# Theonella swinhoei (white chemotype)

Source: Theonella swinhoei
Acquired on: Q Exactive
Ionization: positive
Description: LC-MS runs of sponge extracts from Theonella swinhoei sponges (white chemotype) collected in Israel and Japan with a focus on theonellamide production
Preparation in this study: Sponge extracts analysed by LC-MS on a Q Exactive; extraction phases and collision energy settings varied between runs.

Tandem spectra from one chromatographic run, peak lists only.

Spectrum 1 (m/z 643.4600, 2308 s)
133.086 24
149.023 10
157.122 39
159.138 10
169.026 7
175.133 96
176.137 10
187.036 6
227.201 14
231.063 7
233.175 45
234.177 7
247.242 7
255.232 7
257.247 10
261.221 15
265.252 6
282.278 9
285.009 14
291.216 9
299.061 20
307.263 7
313.273 100
314.277 24
355.069 12
367.268 7
505.334 9
621.421 9

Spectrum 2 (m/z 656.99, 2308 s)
157.122 30
175.133 79
223.048 12
227.200 100
228.204 14
231.142 53
233.175 34
251.127 15
285.009 17
299.061 29
300.062 10
307.263 15
313.204 18
313.273 35
331.215 9
337.024 13
350.258 60
350.759 30
355.070 17
376.279 19
387.242 27
393.087 15
525.179 48
526.184 31
581.243 60
582.246 59
583.249 21
638.312 10

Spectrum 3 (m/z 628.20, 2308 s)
135.117 12
149.132 10
157.122 12
163.148 6
175.133 30
177.164 5
223.064 23
225.043 14
227.200 39
228.204 6
233.175 10
239.237 14
247.242 38
265.252 35
282.279 100
283.285 11
285.009 49
286.010 11
287.007 5
299.061 32
300.062 8
313.273 49
314.276 8
355.070 53
356.070 18
357.068 10
359.028 21
360.028 6

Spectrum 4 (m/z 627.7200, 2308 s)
135.117 12
149.133 10
157.122 16
163.148 6
167.055 6
175.133 38
223.064 31
224.064 6
225.043 19
227.200 50
228.204 7
233.174 11
239.237 14
247.242 35
265.252 33
268.977 7
282.279 100
283.261 5
285.009 60
286.009 12
299.061 42
300.061 9
313.273 44
355.069 74
356.070 22
357.067 7
359.028 29
360.029 8

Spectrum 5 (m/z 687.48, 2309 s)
149.023 5
157.067 6
238.024 15
239.237 17
241.021 6
257.247 6
310.159 25
311.165 12
313.273 100
314.277 18
328.180 20
329.177 29
346.191 8
347.188 11
353.266 13
354.269 16
355.272 11
373.253 5
384.205 6
385.203 8
387.203 7
402.216 57
403.215 29
404.218 5
405.214 20
413.305 7
458.243 9
461.241 7

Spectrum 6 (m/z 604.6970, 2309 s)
175.076 7
175.133 100
176.136 9
197.154 6
199.169 11
227.201 6
233.175 39
234.178 6
247.241 6
282.279 10
285.009 14
291.215 9
299.062 22
300.062 6
307.263 14
309.225 5
309.278 26
311.294 6
313.273 16
320.256 8
321.260 7
325.270 6
355.069 15
362.140 5
363.941 5
367.268 6
447.114 7
473.129 10

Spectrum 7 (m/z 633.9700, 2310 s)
133.086 1
157.122 7
175.133 13
199.170 4
233.175 6
299.060 1
304.261 31
305.264 5
309.279 3
313.274 1
353.266 100
354.267 19
355.070 2
357.068 1
502.424 1

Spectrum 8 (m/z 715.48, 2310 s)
175.133 9
185.997 8
198.034 8
212.049 14
226.065 18
227.200 25
240.080 24
254.096 20
257.247 8
266.168 7
268.111 15
283.262 7
308.142 22
309.148 9
310.159 87
311.164 42
312.170 8
313.273 100
314.277 27
329.177 87
330.180 23
347.187 43
348.191 10
358.216 8
385.201 9
402.208 7
403.212 12
419.117 12

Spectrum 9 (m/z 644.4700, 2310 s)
133.086 23
135.117 6
149.023 9
157.122 38
159.138 7
169.026 8
173.117 7
175.133 100
176.136 10
177.164 7
187.037 7
227.201 6
233.174 42
239.237 9
257.247 8
261.221 18
282.279 8
285.009 15
291.217 10
299.061 18
307.263 8
313.273 99
314.277 21
355.070 15
447.292 7
505.334 7
563.379 8
621.419 10

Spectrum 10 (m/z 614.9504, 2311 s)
170.154 4
175.133 8
177.164 10
178.167 3
181.158 2
184.170 5
191.179 8
192.183 3
195.174 3
198.185 4
212.201 4
226.215 4
227.200 4
231.063 2
233.174 2
239.236 3
240.268 2
247.242 58
248.245 25
249.248 4
265.252 48
266.255 20
282.279 100
283.282 43
284.286 8
285.008 2
313.273 14
314.276 7

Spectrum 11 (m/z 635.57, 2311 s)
133.086 2
135.117 1
157.123 5
159.138 1
175.133 15
199.169 5
233.175 5
239.047 1
265.253 1
304.261 32
305.264 7
309.280 6
337.023 8
353.266 100
354.267 26
354.301 3
355.069 1
355.272 4
393.085 8
469.118 4
502.422 1
525.180 19
581.159 1
581.242 16

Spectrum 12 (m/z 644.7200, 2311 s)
149.023 8
157.122 37
159.138 9
169.026 6
175.133 100
176.136 8
177.163 8
227.200 5
231.062 6
233.174 46
234.178 6
239.236 7
255.231 7
257.247 5
261.221 17
285.010 10
291.215 7
299.061 11
307.263 5
313.273 78
314.276 16
355.069 10
362.141 5
367.269 5
447.290 6
505.335 5
563.376 7
621.420 9

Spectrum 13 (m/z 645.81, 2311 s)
149.023 10
157.122 41
159.138 8
169.026 8
173.118 7
175.133 100
176.136 11
227.200 8
233.175 46
234.177 6
239.236 10
261.221 22
264.064 8
285.010 16
291.216 12
299.061 22
304.098 7
307.263 9
309.228 7
313.273 78
314.277 21
355.069 15
362.139 10
371.263 12
447.291 9
505.337 13
563.375 12
621.420 13

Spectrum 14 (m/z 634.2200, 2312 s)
133.086 2
157.122 4
175.133 13
199.169 5
233.175 4
247.242 1
299.060 2
304.261 30
305.264 6
309.279 4
313.272 1
353.266 100
354.267 20
354.301 2
355.271 2
502.423 1

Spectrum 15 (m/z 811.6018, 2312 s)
171.066 18
171.138 29
175.133 100
191.092 21
223.154 19
227.200 49
233.175 54
285.009 27
299.062 69
300.062 15
307.263 26
313.274 58
355.070 34
359.027 17
371.264 56
373.254 16
447.113 19
473.127 24
476.394 15
502.424 17
532.438 16
616.552 19
660.578 14
704.599 14
748.627 31
792.655 61
793.658 36
794.663 15

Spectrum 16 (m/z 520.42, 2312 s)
109.101 2
115.076 1
117.091 2
125.000 1
133.086 5
149.045 2
167.055 2
175.133 1
177.112 1
238.024 3
239.237 1
283.263 3
299.061 7
300.062 2
301.059 1
309.279 100
310.165 2
310.282 23
311.285 3
313.273 6
328.180 4
329.177 1
344.975 2
346.190 2
359.028 4
402.217 10
458.245 1

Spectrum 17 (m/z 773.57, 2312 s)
175.133 76
177.112 10
227.200 14
231.142 8
233.174 35
239.237 16
285.009 22
291.217 7
299.061 39
300.062 12
307.263 31
310.159 14
313.273 100
314.276 17
328.180 12
329.177 25
347.188 9
350.257 12
355.069 32
356.070 10
359.028 14
409.346 11
416.222 9
426.374 10
427.357 48
428.362 10
679.456 8
756.548 8

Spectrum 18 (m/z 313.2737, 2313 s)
55.055 5
57.034 39
57.071 100
58.074 5
67.055 19
69.071 21
71.086 95
81.071 28
83.086 29
85.102 61
86.105 3
89.060 6
92.919 3
95.086 48
97.102 14
99.117 3
103.076 4
109.102 22
123.117 12
197.001 3
313.273 16

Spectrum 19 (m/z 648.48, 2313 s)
227.201 4
233.175 26
234.178 4
239.236 4
251.185 4
282.278 4
285.009 7
291.215 6
299.061 10
300.062 3
307.263 6
309.227 4
309.278 8
313.273 17
314.276 5
318.240 4
320.256 100
349.258 3
355.070 8
362.139 3
367.239 5
369.259 3
371.265 8
372.266 3
373.254 5
473.130 4
505.334 3
621.418 3

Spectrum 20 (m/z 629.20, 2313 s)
135.117 12
149.132 11
157.122 7
163.148 8
175.133 15
223.064 23
225.043 16
227.200 24
239.237 14
247.242 38
248.245 7
265.252 34
266.255 7
282.279 100
283.283 20
285.009 52
286.010 14
287.007 8
299.061 32
300.062 10
313.273 52
314.276 12
355.070 53
356.070 19
357.067 15
359.028 23
360.028 9
361.026 7

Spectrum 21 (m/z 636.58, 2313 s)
133.086 3
157.122 18
159.138 6
175.133 48
176.136 5
199.170 15
233.175 26
247.242 2
265.252 3
285.007 3
291.216 3
299.062 5
304.261 31
305.263 10
309.278 8
313.273 3
337.022 8
353.266 100
354.266 27
354.303 7
355.271 5
367.266 2
393.085 9
469.112 5
525.179 22
526.184 6
581.242 17
582.242 3

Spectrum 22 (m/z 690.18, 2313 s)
149.023 8
175.133 8
238.024 11
239.236 18
240.239 5
241.021 9
257.247 7
299.061 8
310.159 19
311.164 10
313.273 100
314.277 24
328.180 16
329.177 29
330.180 6
346.191 6
347.188 8
385.205 8
387.203 12
389.200 6
402.216 37
403.216 27
404.219 7
405.214 35
406.216 9
407.210 15
458.243 6
461.241 9

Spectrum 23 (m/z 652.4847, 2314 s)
199.169 100
200.173 14
227.200 3
233.175 16
234.178 3
251.185 2
282.279 2
283.262 3
285.009 5
291.216 4
299.061 6
307.263 3
309.279 43
310.282 11
313.273 6
320.256 39
321.260 11
323.166 2
337.023 3
341.177 2
353.266 2
355.069 6
393.086 5
469.117 3
525.180 29
581.243 73
582.247 3
637.305 16

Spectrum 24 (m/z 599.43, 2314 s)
125.000 10
133.086 31
135.117 5
157.122 38
159.138 5
169.026 5
175.133 75
176.136 11
187.037 11
227.200 13
231.063 8
233.174 34
255.232 19
270.279 68
271.282 12
283.262 23
284.267 30
285.010 12
291.216 7
299.061 29
300.062 12
301.059 9
307.262 9
313.272 14
320.256 100
355.069 12
356.070 5
505.334 5

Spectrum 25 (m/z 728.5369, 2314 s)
157.122 40
171.138 21
175.133 100
177.113 19
227.201 43
233.175 46
255.232 17
264.065 17
282.279 16
283.261 15
285.010 51
299.062 59
307.263 56
308.143 24
313.273 67
323.150 28
324.138 27
325.145 33
326.151 14
343.156 57
355.070 57
356.070 21
359.028 52
360.029 17
379.213 24
516.286 38
517.286 23
712.514 16

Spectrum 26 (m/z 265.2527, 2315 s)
55.055 37
57.071 46
67.055 48
69.071 99
71.050 14
71.086 35
79.055 13
81.071 84
83.086 89
85.102 22
93.070 29
95.086 100
97.102 87
98.985 24
107.086 30
109.102 58
111.081 21
111.117 33
121.101 51
123.117 28
135.117 58
137.132 14
146.974 12
149.133 26
164.985 16
207.031 16
247.242 22
265.252 29

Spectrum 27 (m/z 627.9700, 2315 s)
135.117 12
149.133 11
157.122 11
163.148 6
167.055 6
175.133 26
223.063 33
224.064 7
225.043 19
227.200 34
233.175 9
239.237 15
247.242 34
265.252 31
268.978 9
282.279 100
285.009 73
286.009 16
287.007 8
299.061 44
300.062 12
311.258 6
313.273 47
355.070 77
356.070 28
357.068 13
359.028 34
360.029 10

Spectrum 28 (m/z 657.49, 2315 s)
149.023 12
157.122 44
175.133 100
223.048 16
227.200 93
228.204 15
231.142 70
233.174 49
282.279 11
285.009 17
299.061 30
307.263 15
313.205 23
313.273 50
331.214 12
350.257 76
350.759 35
351.260 11
355.070 18
362.263 11
376.282 32
377.285 11
387.242 37
388.244 10
526.184 18
582.247 30
583.249 12
621.419 12

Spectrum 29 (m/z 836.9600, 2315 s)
175.133 90
207.071 18
223.154 39
227.200 13
233.175 39
239.236 18
285.010 27
299.061 25
307.263 18
313.273 100
314.277 17
333.250 9
342.269 20
342.771 8
355.069 47
356.070 14
357.067 8
359.028 15
363.941 26
371.264 89
372.266 32
373.253 52
391.264 14
427.291 9
485.347 9
548.120 9
573.468 22
611.484 9

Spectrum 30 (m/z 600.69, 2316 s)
125.000 11
133.086 27
157.122 35
159.138 3
169.026 5
171.139 4
175.133 68
187.037 12
225.042 4
227.200 5
231.063 5
233.175 28
255.232 14
270.279 67
271.281 6
282.279 4
285.008 15
291.218 4
299.061 19
300.061 3
301.059 5
313.272 19
320.256 100
320.294 4
321.260 21
355.069 10
389.249 4
505.336 4

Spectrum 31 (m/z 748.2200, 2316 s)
157.122 30
169.026 66
175.133 84
177.112 42
187.037 50
213.053 19
227.200 29
229.216 24
231.063 29
233.175 33
251.159 21
257.078 17
275.089 49
285.009 50
299.062 54
307.263 61
313.205 23
313.273 43
327.193 23
337.925 17
355.069 58
356.070 22
359.028 32
363.940 24
415.245 42
468.392 17
745.508 71
746.511 100

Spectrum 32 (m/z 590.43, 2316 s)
163.148 9
175.133 74
177.112 8
227.200 10
233.174 33
239.237 9
247.242 20
265.252 17
273.258 12
282.279 39
285.009 18
291.266 17
299.061 24
307.262 12
308.295 13
309.278 100
310.281 14
310.310 22
313.273 44
314.277 11
354.209 8
355.070 18
379.215 10
411.362 93
412.366 29
473.128 9
516.286 9
517.283 14

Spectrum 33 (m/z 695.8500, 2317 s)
171.138 78
172.141 7
199.169 14
200.172 1
227.200 100
228.204 12
309.280 1
581.245 1

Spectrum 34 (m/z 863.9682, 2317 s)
212.058 14
227.200 8
233.174 34
239.236 17
282.279 7
285.009 21
291.216 7
299.061 35
300.062 10
304.261 19
307.263 14
313.274 100
314.277 17
328.179 9
329.178 17
355.069 34
356.068 11
357.066 8
359.027 9
362.214 7
363.233 62
363.939 15
364.235 18
385.204 9
387.203 7
405.215 12
407.219 14
408.221 7

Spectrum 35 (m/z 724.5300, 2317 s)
171.138 79
172.141 11
175.133 2
199.169 8
200.173 1
227.201 100
228.204 18
229.206 2
285.010 2
299.063 2
307.265 2
313.273 2
354.208 1
355.068 2
359.028 1
393.206 1
395.205 1
484.473 2
592.442 1
704.602 3
705.608 2
722.615 3

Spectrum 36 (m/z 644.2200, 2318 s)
177.164 3
187.037 2
215.163 2
227.200 3
231.063 3
233.175 24
239.237 6
245.226 2
247.241 3
251.184 2
255.231 3
257.248 8
261.221 11
263.236 3
265.252 3
282.279 7
285.008 4
291.216 6
299.061 4
313.273 100
314.277 23
315.278 3
355.070 4
356.070 2
359.028 2
367.268 3
563.376 3
621.418 3

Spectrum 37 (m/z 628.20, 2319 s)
135.117 12
149.132 10
157.122 9
163.148 8
175.133 22
223.064 33
224.064 7
225.043 23
227.200 42
233.175 8
239.237 13
247.242 36
265.252 32
268.978 9
282.279 100
283.285 12
285.009 76
286.010 17
287.007 9
299.062 48
300.062 13
313.273 46
314.277 7
355.070 77
356.070 27
357.068 15
359.028 35
360.029 11

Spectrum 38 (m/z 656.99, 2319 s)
157.122 37
174.992 12
175.133 100
176.137 10
199.169 11
223.048 12
227.201 69
228.204 10
231.143 56
233.175 50
285.009 13
291.216 11
299.061 21
307.263 14
313.204 18
313.273 27
331.215 10
350.258 53
350.759 27
355.070 14
376.282 12
387.242 32
447.293 9
525.180 23
526.183 16
581.243 36
582.247 36
621.419 13

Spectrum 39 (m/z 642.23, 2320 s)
133.086 8
135.117 3
137.133 2
149.023 2
157.122 15
159.138 4
169.026 3
175.133 42
176.136 4
177.163 4
227.201 4
233.175 19
239.236 4
247.242 3
255.231 4
257.247 8
261.221 10
265.252 3
282.279 5
285.009 3
291.216 4
299.061 3
307.263 3
313.273 100
314.277 18
355.070 4
563.376 3
621.418 4

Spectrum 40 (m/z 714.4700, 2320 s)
175.133 6
185.997 6
212.049 13
226.065 16
227.201 12
240.081 23
254.096 16
257.247 7
266.168 6
268.112 15
283.263 9
308.141 20
309.148 8
310.159 83
311.164 34
312.171 9
313.273 98
314.277 23
329.177 100
330.181 19
347.188 37
348.191 7
358.216 7
385.203 10
402.205 8
403.214 13
419.118 20
475.144 7

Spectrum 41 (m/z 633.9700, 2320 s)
133.086 4
135.117 4
149.132 2
157.122 10
159.138 2
171.138 6
173.117 2
175.133 27
176.136 2
199.169 36
200.172 2
227.200 8
233.174 9
247.241 5
265.252 6
282.278 2
285.008 2
287.007 2
299.062 2
304.260 32
305.264 5
309.278 7
313.273 5
353.266 100
354.263 17
354.301 12
355.068 2
356.068 1

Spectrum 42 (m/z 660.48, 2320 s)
137.132 4
151.148 2
165.164 2
221.226 3
239.237 21
240.240 3
257.247 13
258.251 2
313.273 100
314.277 17

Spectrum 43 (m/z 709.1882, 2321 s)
149.023 45
157.122 32
175.133 80
227.201 28
233.174 30
239.237 24
279.060 23
283.262 22
285.009 33
299.061 53
307.263 53
309.279 21
313.273 85
314.276 21
340.321 48
353.212 22
353.265 25
354.209 69
355.070 34
357.261 79
359.028 32
376.282 45
377.286 46
416.222 36
427.357 92
428.357 30
592.439 100
691.529 30

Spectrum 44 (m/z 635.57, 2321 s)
133.086 5
135.117 4
149.133 2
157.122 13
171.138 17
175.133 31
176.136 2
199.169 50
200.173 7
227.200 20
228.204 2
233.175 10
247.241 5
265.252 6
285.010 2
304.261 28
305.264 7
309.279 5
313.273 2
337.024 9
353.266 100
354.264 16
354.302 8
355.304 5
393.086 9
469.116 9
525.178 23
581.242 19

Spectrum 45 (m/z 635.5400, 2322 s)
133.086 5
135.117 4
157.122 12
159.138 3
171.138 16
175.133 27
199.169 44
200.173 7
227.200 21
228.204 3
233.175 12
247.242 4
265.252 4
304.261 31
305.265 7
307.262 3
309.278 6
313.274 4
337.023 8
353.266 100
354.268 22
354.302 11
355.266 3
355.311 3
393.085 9
469.117 6
525.180 21
581.243 17

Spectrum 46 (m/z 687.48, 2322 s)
226.065 4
238.024 13
239.237 18
240.080 5
241.021 5
254.096 4
257.247 6
310.159 25
311.165 11
313.273 100
314.277 17
328.180 16
329.178 29
330.181 6
346.190 7
347.188 12
353.266 12
354.269 15
355.272 9
384.205 5
385.204 10
387.205 7
402.217 51
403.216 31
404.217 6
405.214 17
458.243 9
461.241 6

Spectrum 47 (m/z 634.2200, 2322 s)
133.086 3
135.117 4
157.122 10
159.138 2
171.138 21
175.133 26
176.136 2
199.169 40
200.173 4
227.200 29
228.205 2
233.175 11
234.178 1
239.236 2
247.242 2
265.252 5
285.008 1
286.009 1
291.216 1
299.061 3
304.261 34
305.265 5
309.278 6
313.274 4
353.266 100
354.265 20
354.302 6
355.069 2

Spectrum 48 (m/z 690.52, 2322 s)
238.024 10
239.237 15
241.022 11
243.016 5
257.247 6
310.160 16
311.164 10
313.273 100
314.277 26
328.180 15
329.177 27
330.180 7
346.192 6
347.189 10
384.205 5
385.206 6
387.203 11
389.200 5
402.216 42
403.216 31
404.219 8
405.214 36
406.217 10
407.210 18
408.213 5
458.242 6
461.240 10
463.240 5

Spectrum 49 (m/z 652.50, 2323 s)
157.122 10
159.138 2
171.138 58
172.141 7
175.133 23
176.137 3
199.169 100
200.173 13
227.201 75
228.204 12
233.175 12
283.264 2
285.009 3
291.216 2
299.062 3
307.263 2
309.279 12
310.282 3
313.273 4
320.256 14
321.260 3
337.024 3
355.069 3
393.087 5
469.117 4
525.180 23
581.243 43
637.304 5

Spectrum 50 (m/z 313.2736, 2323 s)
55.055 5
55.932 2
57.034 33
57.071 100
67.055 16
69.070 21
71.086 77
72.090 4
81.071 28
83.086 28
85.102 52
89.060 4
95.086 45
97.102 12
102.941 3
103.076 3
109.102 22
123.117 4
134.922 3
156.077 2
160.134 3
191.883 3
238.001 2
313.274 17

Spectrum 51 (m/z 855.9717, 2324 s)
238.024 5
239.237 19
241.021 16
243.017 6
257.247 7
310.159 10
311.165 9
313.273 100
314.277 29
328.181 7
329.177 18
330.181 6
347.188 6
385.203 8
387.203 19
388.207 5
389.200 9
402.216 18
403.215 24
404.217 7
405.214 48
406.217 12
407.210 23
408.211 6
461.240 19
462.243 6
463.235 9
479.251 10
